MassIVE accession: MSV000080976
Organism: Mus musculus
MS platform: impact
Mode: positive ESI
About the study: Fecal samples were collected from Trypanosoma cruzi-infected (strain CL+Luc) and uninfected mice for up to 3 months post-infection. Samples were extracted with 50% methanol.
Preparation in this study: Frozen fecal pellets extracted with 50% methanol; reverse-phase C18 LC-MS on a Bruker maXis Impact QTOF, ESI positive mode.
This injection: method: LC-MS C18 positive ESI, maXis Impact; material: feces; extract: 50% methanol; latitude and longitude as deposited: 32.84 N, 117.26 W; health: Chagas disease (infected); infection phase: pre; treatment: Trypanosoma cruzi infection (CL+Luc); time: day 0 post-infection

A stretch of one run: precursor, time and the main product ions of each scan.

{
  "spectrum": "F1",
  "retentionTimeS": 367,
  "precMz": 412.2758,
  "mz_array": [95.090, 105.074, 107.091, 109.105, 119.090, 121.106, 133.106, 135.122, 145.105, 147.121, 149.138, 159.121, 161.136, 163.152, 175.152, 189.168, 195.143, 215.183, 221.155, 247.173, 249.190, 261.189, 275.203, 321.260, 355.266, 357.281, 358.284, 395.230],
  "intensity_array": [71, 56, 99, 63, 82, 102, 113, 157, 53, 156, 88, 61, 134, 77, 93, 52, 78, 116, 75, 116, 68, 77, 77, 56, 76, 999, 240, 102]
}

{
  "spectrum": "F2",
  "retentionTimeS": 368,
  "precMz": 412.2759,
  "mz_array": [95.091, 107.091, 109.106, 119.091, 121.106, 123.122, 133.106, 135.122, 145.106, 147.121, 149.137, 159.120, 161.136, 163.152, 175.152, 195.141, 201.167, 211.153, 215.183, 221.157, 247.172, 261.187, 275.204, 355.268, 356.270, 357.281, 358.285, 395.228],
  "intensity_array": [78, 92, 91, 64, 139, 64, 115, 187, 73, 210, 118, 91, 143, 76, 167, 97, 70, 64, 161, 83, 152, 125, 118, 107, 64, 999, 278, 110]
}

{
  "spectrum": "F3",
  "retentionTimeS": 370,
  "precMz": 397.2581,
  "mz_array": [85.034, 93.076, 95.091, 99.048, 107.090, 109.107, 121.106, 133.065, 133.105, 135.121, 147.120, 149.138, 151.116, 159.121, 161.138, 175.152, 187.151, 189.168, 195.143, 215.185, 221.157, 243.217, 253.199, 263.200, 275.201, 357.279, 358.287, 397.257],
  "intensity_array": [107, 29, 39, 37, 57, 36, 45, 33, 43, 59, 61, 31, 23, 31, 54, 71, 22, 26, 26, 30, 26, 21, 24, 27, 22, 151, 40, 999]
}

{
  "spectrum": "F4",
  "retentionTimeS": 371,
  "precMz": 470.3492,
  "mz_array": [81.076, 85.033, 95.091, 107.091, 121.107, 133.105, 135.120, 144.106, 145.106, 147.120, 149.138, 161.137, 175.152, 179.146, 259.206, 277.217, 278.223, 361.239, 379.249, 413.234, 429.226, 431.248, 447.245, 449.258, 467.309, 468.280, 468.320, 470.349],
  "intensity_array": [72, 349, 89, 59, 173, 57, 160, 134, 72, 69, 73, 68, 73, 49, 87, 299, 106, 69, 97, 54, 62, 100, 224, 76, 91, 74, 70, 999]
}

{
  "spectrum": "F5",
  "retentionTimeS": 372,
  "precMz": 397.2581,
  "mz_array": [81.076, 85.033, 93.080, 95.091, 99.049, 105.075, 107.092, 119.089, 133.108, 135.084, 135.121, 147.120, 149.136, 150.095, 159.119, 160.127, 161.136, 175.150, 189.130, 203.184, 215.183, 221.157, 229.199, 247.173, 357.282, 358.283, 373.223, 397.258],
  "intensity_array": [54, 173, 57, 138, 62, 61, 64, 80, 88, 65, 84, 105, 135, 120, 150, 69, 104, 92, 67, 98, 74, 56, 70, 71, 198, 69, 57, 999]
}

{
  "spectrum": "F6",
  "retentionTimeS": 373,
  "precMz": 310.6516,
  "mz_array": [105.075, 107.091, 109.105, 121.106, 123.047, 131.092, 133.105, 145.106, 147.121, 157.105, 159.121, 173.137, 184.011, 185.134, 186.026, 199.153, 202.019, 204.036, 213.170, 220.031, 222.047, 230.016, 238.041, 240.058, 248.026, 266.037, 267.040, 284.045],
  "intensity_array": [55, 97, 59, 64, 50, 52, 53, 84, 69, 57, 61, 62, 67, 73, 121, 78, 132, 99, 77, 241, 187, 220, 360, 205, 302, 999, 95, 131]
}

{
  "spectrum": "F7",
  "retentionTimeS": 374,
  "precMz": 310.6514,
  "mz_array": [91.060, 105.075, 107.091, 119.090, 123.049, 133.106, 145.106, 147.121, 157.108, 159.122, 161.137, 186.026, 199.151, 202.022, 204.036, 213.167, 220.032, 222.047, 230.015, 238.042, 239.182, 240.059, 248.027, 249.030, 254.208, 266.037, 267.039, 284.046],
  "intensity_array": [53, 111, 57, 82, 101, 71, 101, 96, 55, 109, 58, 108, 90, 176, 147, 70, 317, 195, 197, 474, 69, 258, 524, 67, 59, 999, 85, 151]
}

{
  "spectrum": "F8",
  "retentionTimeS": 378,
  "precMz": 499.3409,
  "mz_array": [333.241, 433.281, 461.291, 461.796, 479.310, 497.317, 497.806, 499.341],
  "intensity_array": [82, 27, 154, 83, 30, 651, 190, 999]
}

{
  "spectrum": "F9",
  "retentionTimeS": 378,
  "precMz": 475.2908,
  "mz_array": [131.075, 133.107, 135.123, 149.101, 159.122, 173.135, 181.084, 187.151, 189.130, 201.099, 271.186, 306.282, 333.185, 355.261, 413.238, 431.247, 432.250, 439.277, 439.784, 447.242, 449.258, 450.261, 467.266, 468.266, 472.353, 473.317, 473.356, 475.289],
  "intensity_array": [60, 67, 73, 223, 76, 57, 55, 69, 98, 57, 53, 158, 59, 58, 92, 236, 119, 283, 100, 74, 362, 111, 91, 56, 52, 121, 99, 999]
}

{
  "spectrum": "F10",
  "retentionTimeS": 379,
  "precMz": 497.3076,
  "mz_array": [103.079, 104.111, 123.050, 131.074, 133.099, 147.124, 179.070, 181.086, 184.080, 188.149, 201.102, 255.141, 333.243, 334.250, 335.185, 342.206, 353.194, 367.220, 433.279, 449.256, 461.290, 461.791, 462.292, 479.310, 480.312, 494.346, 495.307, 497.314],
  "intensity_array": [26, 33, 46, 77, 26, 36, 31, 31, 36, 26, 32, 28, 160, 44, 43, 32, 34, 31, 27, 44, 200, 133, 34, 90, 43, 57, 157, 999]
}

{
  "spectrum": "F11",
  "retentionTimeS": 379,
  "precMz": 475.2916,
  "mz_array": [93.075, 109.106, 121.105, 123.122, 131.077, 133.107, 135.121, 149.100, 159.122, 181.086, 189.131, 191.110, 201.101, 306.282, 413.238, 431.249, 432.257, 439.286, 439.780, 440.283, 447.245, 449.257, 450.262, 467.265, 468.277, 472.292, 473.324, 475.289],
  "intensity_array": [74, 71, 71, 67, 106, 63, 134, 212, 71, 76, 147, 69, 226, 149, 136, 373, 108, 136, 120, 76, 128, 552, 77, 200, 125, 76, 198, 999]
}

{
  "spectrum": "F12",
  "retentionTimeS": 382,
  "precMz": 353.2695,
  "mz_array": [81.076, 91.061, 93.074, 95.091, 107.091, 109.107, 119.089, 121.105, 131.087, 133.105, 135.121, 145.106, 147.121, 149.135, 151.042, 161.135, 175.147, 179.038, 180.037, 183.119, 187.155, 201.171, 215.182, 247.173, 261.186, 351.188, 351.254, 353.267],
  "intensity_array": [80, 49, 58, 119, 178, 132, 135, 119, 49, 56, 83, 101, 141, 99, 47, 90, 46, 999, 93, 50, 45, 74, 108, 69, 82, 48, 78, 709]
}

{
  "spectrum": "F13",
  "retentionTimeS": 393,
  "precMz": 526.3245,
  "mz_array": [103.080, 121.105, 131.076, 142.030, 161.140, 165.095, 181.084, 201.101, 230.117, 252.151, 259.143, 269.168, 490.315, 490.816, 491.312, 493.305, 509.314, 526.324],
  "intensity_array": [19, 19, 74, 29, 23, 80, 36, 47, 29, 25, 17, 33, 169, 186, 58, 24, 17, 999]
}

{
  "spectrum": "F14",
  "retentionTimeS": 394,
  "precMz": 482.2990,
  "mz_array": [131.079, 145.106, 149.099, 161.137, 165.093, 175.154, 190.137, 201.100, 255.161, 308.297, 309.305, 333.241, 361.182, 446.286, 446.790, 463.283, 479.274, 479.320, 480.289, 482.298],
  "intensity_array": [33, 30, 92, 31, 46, 46, 39, 37, 31, 172, 40, 72, 32, 63, 105, 39, 42, 33, 97, 999]
}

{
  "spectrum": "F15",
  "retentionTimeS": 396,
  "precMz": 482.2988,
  "mz_array": [125.004, 149.100, 161.136, 163.151, 165.092, 189.132, 308.298, 309.294, 315.240, 333.242, 446.288, 446.791, 479.274, 480.281, 482.299],
  "intensity_array": [29, 115, 38, 31, 46, 54, 101, 29, 31, 58, 105, 45, 35, 33, 999]
}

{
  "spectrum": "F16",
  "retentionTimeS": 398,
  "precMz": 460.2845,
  "mz_array": [81.076, 95.091, 107.092, 109.104, 119.090, 123.122, 133.105, 135.120, 147.121, 149.101, 149.137, 151.080, 159.120, 165.095, 177.096, 187.152, 189.095, 189.131, 189.163, 191.112, 203.147, 203.183, 205.128, 255.217, 425.342, 441.341, 457.329, 460.286],
  "intensity_array": [106, 117, 58, 66, 60, 85, 92, 145, 81, 999, 99, 572, 94, 63, 122, 68, 83, 395, 60, 293, 86, 60, 82, 68, 118, 87, 88, 560]
}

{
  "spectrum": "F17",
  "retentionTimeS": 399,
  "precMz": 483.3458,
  "mz_array": [119.089, 147.123, 149.100, 161.142, 189.134, 333.242, 481.329, 483.346],
  "intensity_array": [12, 17, 18, 16, 14, 16, 278, 999]
}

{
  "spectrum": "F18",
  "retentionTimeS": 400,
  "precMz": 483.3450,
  "mz_array": [95.092, 159.123, 189.132, 201.163, 308.299, 446.286, 463.285, 480.313, 481.330, 483.346],
  "intensity_array": [8, 9, 8, 9, 10, 14, 10, 8, 189, 999]
}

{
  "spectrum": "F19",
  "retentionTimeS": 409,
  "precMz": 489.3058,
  "mz_array": [85.034, 91.060, 117.095, 122.031, 131.076, 147.117, 165.095, 179.041, 317.151, 419.180, 453.293, 453.798, 454.298, 486.362, 487.258, 487.376, 489.307],
  "intensity_array": [23, 22, 28, 58, 24, 23, 52, 31, 25, 35, 133, 74, 32, 164, 31, 534, 999]
}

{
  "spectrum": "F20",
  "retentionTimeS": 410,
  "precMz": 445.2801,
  "mz_array": [85.034, 105.076, 121.107, 135.122, 137.137, 149.100, 150.102, 151.081, 153.072, 159.120, 161.139, 165.094, 171.122, 172.078, 174.099, 175.114, 181.085, 189.131, 194.114, 201.103, 203.148, 230.126, 255.216, 409.268, 409.775, 410.273, 425.340, 445.279],
  "intensity_array": [98, 84, 110, 95, 72, 744, 167, 81, 121, 151, 121, 77, 77, 74, 129, 128, 101, 311, 134, 149, 92, 76, 102, 309, 117, 99, 170, 999]
}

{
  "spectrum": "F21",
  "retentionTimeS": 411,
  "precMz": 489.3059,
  "mz_array": [117.096, 122.032, 130.055, 131.074, 143.088, 147.119, 165.097, 201.096, 419.188, 433.240, 453.293, 453.797, 454.292, 486.363, 487.378, 489.306],
  "intensity_array": [24, 40, 27, 34, 24, 24, 28, 25, 26, 27, 58, 41, 37, 116, 559, 999]
}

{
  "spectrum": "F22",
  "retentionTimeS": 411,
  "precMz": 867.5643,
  "mz_array": [131.075, 795.546, 796.549, 867.566],
  "intensity_array": [16, 29, 9, 999]
}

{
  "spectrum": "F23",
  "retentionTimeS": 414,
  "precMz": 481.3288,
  "mz_array": [86.102, 95.090, 104.111, 105.114, 107.090, 119.088, 124.079, 125.004, 149.101, 159.120, 165.096, 181.030, 184.077, 185.082, 187.040, 189.132, 240.102, 293.273, 294.279, 317.248, 318.250, 319.250, 331.219, 448.287, 478.280, 479.320, 481.329],
  "intensity_array": [34, 12, 160, 9, 9, 11, 12, 59, 11, 9, 19, 24, 175, 16, 114, 11, 25, 15, 14, 207, 40, 10, 13, 12, 9, 27, 999]
}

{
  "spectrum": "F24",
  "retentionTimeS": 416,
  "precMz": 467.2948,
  "mz_array": [133.103, 149.100, 150.104, 175.115, 189.131, 292.305, 427.284, 438.291, 465.297, 467.294],
  "intensity_array": [40, 300, 56, 67, 88, 52, 98, 83, 285, 999]
}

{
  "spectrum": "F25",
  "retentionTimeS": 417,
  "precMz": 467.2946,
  "mz_array": [149.100, 150.104, 155.014, 175.114, 189.133, 190.135, 247.096, 292.302, 293.303, 355.219, 427.281, 428.286, 431.282, 438.290, 438.787, 447.264, 465.296, 467.295],
  "intensity_array": [290, 54, 63, 48, 266, 98, 58, 74, 52, 51, 183, 59, 63, 57, 48, 61, 276, 999]
}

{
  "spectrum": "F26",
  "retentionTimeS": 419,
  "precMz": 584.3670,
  "mz_array": [103.080, 131.075, 132.079, 133.093, 194.113, 201.099, 214.056, 230.123, 259.140, 299.140, 327.180, 519.339, 548.355, 548.856, 549.357, 549.862, 581.359, 581.434, 584.366],
  "intensity_array": [17, 124, 15, 13, 17, 15, 13, 42, 20, 14, 16, 18, 308, 163, 86, 17, 17, 19, 999]
}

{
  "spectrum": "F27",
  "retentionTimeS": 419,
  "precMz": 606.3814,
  "mz_array": [103.080, 131.075, 135.086, 142.942, 149.096, 154.936, 180.107, 199.027, 201.102, 229.157, 230.120, 259.142, 355.270, 364.218, 443.255, 539.277, 540.270, 570.369, 570.872, 571.370, 571.885, 603.329, 603.394, 604.371, 604.413, 606.380],
  "intensity_array": [36, 126, 17, 24, 13, 22, 22, 14, 22, 17, 15, 15, 15, 13, 14, 17, 12, 233, 159, 59, 18, 13, 52, 16, 28, 999]
}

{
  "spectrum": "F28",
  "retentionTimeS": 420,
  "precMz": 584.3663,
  "mz_array": [103.080, 117.096, 131.075, 133.088, 161.137, 175.134, 189.113, 194.111, 209.134, 230.124, 259.138, 288.162, 327.177, 457.345, 517.319, 519.331, 548.355, 548.439, 548.858, 549.360, 549.863, 551.343, 581.365, 584.366],
  "intensity_array": [18, 22, 70, 14, 14, 11, 11, 12, 12, 27, 23, 15, 16, 18, 16, 15, 198, 12, 126, 51, 23, 12, 18, 999]
}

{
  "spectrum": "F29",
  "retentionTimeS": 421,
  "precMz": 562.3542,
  "mz_array": [103.080, 117.094, 131.074, 132.077, 135.124, 159.118, 175.136, 189.114, 194.111, 201.099, 213.166, 259.143, 337.257, 349.210, 355.266, 429.299, 526.343, 526.845, 527.349, 527.851, 533.346, 559.250, 560.294, 560.367, 562.353],
  "intensity_array": [25, 22, 114, 11, 10, 11, 13, 12, 14, 21, 12, 11, 11, 11, 12, 20, 206, 144, 42, 13, 12, 11, 12, 11, 999]
}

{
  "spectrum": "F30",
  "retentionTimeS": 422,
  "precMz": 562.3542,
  "mz_array": [117.095, 131.075, 165.097, 175.137, 201.104, 289.130, 347.173, 526.342, 526.842, 527.350, 533.349, 559.302, 559.352, 560.378, 562.356],
  "intensity_array": [26, 66, 14, 14, 14, 15, 11, 109, 78, 38, 25, 12, 32, 13, 999]
}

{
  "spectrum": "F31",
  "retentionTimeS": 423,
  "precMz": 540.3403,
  "mz_array": [117.097, 131.075, 165.091, 175.140, 201.102, 233.177, 242.289, 259.142, 303.144, 361.184, 419.225, 442.496, 447.277, 451.493, 477.271, 498.498, 504.329, 504.832, 505.330, 511.329, 511.843, 512.340, 538.285, 538.340, 540.340],
  "intensity_array": [24, 42, 8, 22, 13, 14, 15, 10, 9, 10, 9, 9, 8, 11, 8, 13, 104, 52, 19, 9, 15, 11, 9, 12, 999]
}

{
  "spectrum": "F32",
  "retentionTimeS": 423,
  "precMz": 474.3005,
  "mz_array": [97.106, 131.077, 139.031, 149.100, 149.137, 151.082, 152.036, 165.093, 173.087, 175.115, 184.008, 201.011, 201.101, 223.130, 230.116, 259.141, 289.140, 405.172, 438.291, 438.795, 439.298, 474.301],
  "intensity_array": [25, 51, 45, 42, 32, 43, 36, 28, 25, 26, 22, 35, 77, 30, 52, 22, 24, 24, 384, 182, 69, 999]
}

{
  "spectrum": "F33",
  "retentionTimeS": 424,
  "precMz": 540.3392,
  "mz_array": [99.086, 103.043, 109.105, 117.095, 131.075, 132.108, 175.137, 201.099, 230.125, 331.216, 361.183, 419.223, 429.282, 497.369, 498.368, 498.500, 504.331, 504.831, 505.328, 511.342, 511.836, 512.339, 515.293, 540.340],
  "intensity_array": [8, 20, 13, 23, 29, 11, 17, 14, 8, 9, 20, 13, 13, 10, 10, 9, 61, 38, 13, 17, 22, 9, 8, 999]
}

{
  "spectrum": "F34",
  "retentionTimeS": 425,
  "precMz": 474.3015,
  "mz_array": [109.108, 139.027, 160.060, 161.137, 165.094, 174.092, 201.010, 201.099, 203.115, 230.118, 249.103, 281.138, 317.183, 438.291, 438.791, 439.293, 472.346, 474.300],
  "intensity_array": [22, 45, 28, 28, 39, 35, 25, 55, 22, 22, 32, 27, 24, 376, 206, 75, 26, 999]
}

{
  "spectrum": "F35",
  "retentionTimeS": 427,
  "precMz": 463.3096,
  "mz_array": [95.090, 109.108, 131.076, 135.122, 149.099, 151.079, 152.083, 161.135, 173.139, 189.131, 191.105, 460.338, 461.273],
  "intensity_array": [71, 78, 121, 56, 135, 999, 94, 80, 64, 77, 80, 56, 52]
}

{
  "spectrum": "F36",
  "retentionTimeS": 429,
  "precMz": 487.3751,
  "mz_array": [187.150, 273.175, 307.159, 389.218, 431.250, 439.216, 443.345, 484.351, 485.294, 485.334, 485.364, 487.377],
  "intensity_array": [36, 38, 149, 85, 39, 60, 65, 61, 53, 73, 143, 999]
}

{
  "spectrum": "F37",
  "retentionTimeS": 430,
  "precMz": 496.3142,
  "mz_array": [95.091, 116.075, 117.097, 155.014, 165.095, 175.139, 184.077, 185.108, 331.176, 389.228, 447.259, 460.303, 467.307, 467.807, 493.299, 494.356, 496.314],
  "intensity_array": [19, 31, 23, 36, 17, 16, 19, 17, 17, 32, 23, 22, 48, 41, 19, 26, 999]
}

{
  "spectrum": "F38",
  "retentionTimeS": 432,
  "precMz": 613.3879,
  "mz_array": [89.066, 103.079, 117.095, 131.075, 175.138, 194.111, 259.143, 277.219, 288.162, 443.263, 577.378, 577.880, 578.382, 578.887, 579.376, 610.396, 611.353, 611.390, 613.388],
  "intensity_array": [13, 36, 18, 146, 16, 20, 14, 14, 18, 14, 289, 166, 59, 23, 13, 30, 16, 20, 999]
}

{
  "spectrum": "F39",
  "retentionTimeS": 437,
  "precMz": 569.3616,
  "mz_array": [87.050, 103.045, 107.092, 117.096, 131.073, 135.124, 142.943, 165.096, 175.137, 233.175, 313.197, 361.187, 419.224, 429.285, 477.268, 487.323, 533.350, 533.856, 534.353, 535.307, 540.356, 540.855, 541.356, 567.342, 569.361],
  "intensity_array": [8, 6, 6, 15, 22, 9, 12, 33, 16, 9, 9, 17, 20, 6, 10, 8, 39, 22, 7, 7, 12, 11, 6, 10, 999]
}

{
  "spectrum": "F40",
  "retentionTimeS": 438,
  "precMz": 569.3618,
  "mz_array": [103.041, 115.081, 117.096, 131.076, 142.941, 160.061, 165.093, 175.137, 255.157, 303.146, 313.201, 331.211, 361.184, 362.183, 389.250, 419.228, 477.271, 487.325, 505.345, 533.351, 533.847, 534.356, 540.358, 540.858, 541.360, 569.361],
  "intensity_array": [14, 6, 23, 18, 9, 7, 26, 17, 7, 9, 13, 7, 13, 6, 7, 8, 16, 6, 6, 30, 10, 13, 20, 23, 8, 999]
}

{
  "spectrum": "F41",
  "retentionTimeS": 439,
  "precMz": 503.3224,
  "mz_array": [103.080, 117.095, 131.075, 181.079, 201.101, 223.126, 307.145, 467.311, 467.813, 468.314, 468.818, 501.337, 503.322],
  "intensity_array": [24, 20, 27, 15, 18, 15, 17, 374, 289, 103, 30, 32, 999]
}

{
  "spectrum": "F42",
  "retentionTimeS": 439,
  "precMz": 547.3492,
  "mz_array": [87.051, 99.086, 103.043, 104.113, 117.096, 131.077, 175.135, 184.077, 195.006, 201.170, 317.160, 375.202, 433.242, 487.294, 505.321, 511.341, 511.838, 512.335, 518.346, 518.848, 519.346, 523.332, 541.336, 542.355, 544.318, 544.364, 545.349, 547.348],
  "intensity_array": [7, 8, 15, 6, 20, 15, 21, 12, 6, 6, 11, 21, 19, 15, 18, 25, 24, 6, 27, 9, 21, 28, 8, 7, 7, 6, 12, 999]
}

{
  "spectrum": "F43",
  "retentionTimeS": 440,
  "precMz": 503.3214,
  "mz_array": [103.080, 131.075, 192.053, 467.310, 467.814, 468.323, 468.812, 500.348, 501.357, 503.321],
  "intensity_array": [23, 44, 23, 411, 243, 81, 27, 20, 140, 999]
}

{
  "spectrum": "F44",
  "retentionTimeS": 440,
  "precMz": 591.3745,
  "mz_array": [81.076, 103.048, 131.077, 148.010, 149.139, 151.080, 163.116, 175.139, 191.113, 249.104, 289.133, 405.216, 555.352, 555.848, 556.373, 562.372, 589.367, 589.393, 591.374],
  "intensity_array": [18, 14, 32, 32, 14, 37, 15, 18, 17, 20, 14, 16, 35, 26, 14, 25, 29, 35, 999]
}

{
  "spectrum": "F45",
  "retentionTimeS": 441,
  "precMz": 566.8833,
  "mz_array": [87.051, 99.082, 103.044, 115.078, 117.095, 142.937, 147.071, 165.096, 303.143, 361.179, 419.224, 519.351, 533.354, 533.853, 540.349, 540.861, 565.333],
  "intensity_array": [345, 273, 601, 361, 572, 509, 463, 999, 378, 631, 348, 342, 641, 276, 453, 292, 608]
}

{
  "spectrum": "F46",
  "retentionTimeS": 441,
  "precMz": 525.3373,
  "mz_array": [104.112, 117.096, 131.075, 142.944, 184.077, 185.081, 187.150, 233.178, 258.116, 341.304, 455.335, 489.322, 489.829, 496.327, 496.842, 523.343, 525.336],
  "intensity_array": [95, 43, 27, 24, 324, 19, 17, 19, 27, 48, 24, 19, 38, 51, 19, 22, 999]
}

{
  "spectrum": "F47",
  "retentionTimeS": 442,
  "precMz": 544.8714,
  "mz_array": [99.085, 117.094, 433.244, 487.277, 491.282, 505.326, 511.337, 518.352, 518.851, 519.325, 541.344, 543.290, 543.319, 543.363],
  "intensity_array": [626, 494, 560, 659, 670, 730, 999, 686, 450, 895, 702, 478, 516, 500]
}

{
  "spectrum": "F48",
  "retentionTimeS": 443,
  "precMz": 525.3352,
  "mz_array": [87.049, 104.113, 107.091, 117.062, 131.076, 165.093, 175.139, 184.077, 185.080, 331.178, 341.308, 371.243, 389.216, 447.255, 496.337, 496.840, 522.340, 523.274, 525.335],
  "intensity_array": [14, 45, 13, 13, 19, 13, 13, 194, 21, 13, 27, 15, 15, 16, 23, 22, 13, 15, 999]
}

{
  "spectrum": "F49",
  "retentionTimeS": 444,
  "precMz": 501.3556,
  "mz_array": [117.094, 131.073, 413.304, 467.309, 467.809, 499.333, 499.372, 501.356],
  "intensity_array": [42, 34, 28, 192, 99, 133, 123, 999]
}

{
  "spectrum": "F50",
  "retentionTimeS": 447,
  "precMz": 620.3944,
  "mz_array": [103.081, 117.097, 131.075, 165.094, 175.138, 321.241, 322.243, 353.211, 371.216, 540.004, 584.385, 584.887, 585.389, 585.888, 617.410, 620.396],
  "intensity_array": [23, 31, 76, 18, 12, 28, 14, 13, 20, 20, 156, 120, 44, 12, 24, 999]
}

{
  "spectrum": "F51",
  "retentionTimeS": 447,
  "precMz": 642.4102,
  "mz_array": [103.079, 117.095, 131.074, 157.107, 165.095, 166.099, 175.139, 199.022, 233.181, 279.235, 341.124, 346.272, 371.242, 429.380, 469.367, 470.371, 557.286, 606.402, 606.895, 607.388, 607.900, 613.411, 613.914, 639.407, 640.391, 642.409],
  "intensity_array": [23, 36, 75, 15, 183, 28, 20, 24, 17, 16, 12, 13, 15, 21, 263, 81, 16, 85, 105, 19, 12, 21, 18, 13, 12, 999]
}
